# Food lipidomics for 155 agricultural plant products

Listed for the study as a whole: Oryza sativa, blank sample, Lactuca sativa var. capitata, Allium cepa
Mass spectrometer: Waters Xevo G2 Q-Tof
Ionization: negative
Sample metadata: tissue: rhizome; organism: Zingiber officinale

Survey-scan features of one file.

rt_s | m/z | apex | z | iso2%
3 | 320.721 | 6.7e2 | - | -
3 | 255.825 | 3.5e2 | - | -
3 | 261.892 | 3.3e2 | - | -
3 | 243.898 | 3.6e2 | - | -
4 | 320.716 | 2.9e2 | - | -
4 | 210.954 | 4.4e2 | - | -
4 | 100.935 | 3.5e2 | - | -
4 | 144.882 | 3.4e2 | - | -
4 | 187.863 | 2.6e2 | - | -
4 | 127.873 | 1.6e2 | - | -
5 | 189.859 | 3.4e2 | - | -
5 | 341.049 | 2.6e2 | - | -
6 | 180.838 | 6.2e2 | - | -
6 | 100.931 | 2.6e2 | - | -
6 | 263.888 | 2.5e2 | - | -
6 | 261.898 | 2.2e2 | - | -
6 | 197.811 | 5.7e2 | - | -
7 | 162.841 | 5.6e2 | - | -
7 | 160.842 | 3.4e2 | - | -
7 | 259.816 | 2.2e2 | - | -
7 | 121.042 | 2.1e2 | - | -
7 | 255.818 | 4.1e2 | - | -
7 | 210.943 | 2.3e2 | - | -
8 | 109.041 | 4.4e2 | - | -
8 | 134.863 | 2.1e2 | - | -
8 | 320.718 | 4.1e2 | - | -
8 | 124.055 | 2.0e2 | - | -
8 | 158.973 | 3.2e2 | - | -
9 | 141.867 | 3.4e2 | - | -
9 | 132.870 | 2.1e2 | - | -
9 | 178.980 | 2.0e2 | - | -
9 | 130.045 | 1.6e2 | - | -
9 | 210.952 | 4.8e2 | - | -
10 | 201.838 | 1.8e2 | - | -
10 | 187.860 | 2.6e2 | - | -
10 | 341.909 | 1.8e2 | - | -
11 | 197.806 | 5.1e2 | - | -
11 | 320.715 | 2.4e2 | - | -
11 | 109.042 | 4.1e2 | - | -
11 | 199.807 | 2.9e2 | - | -
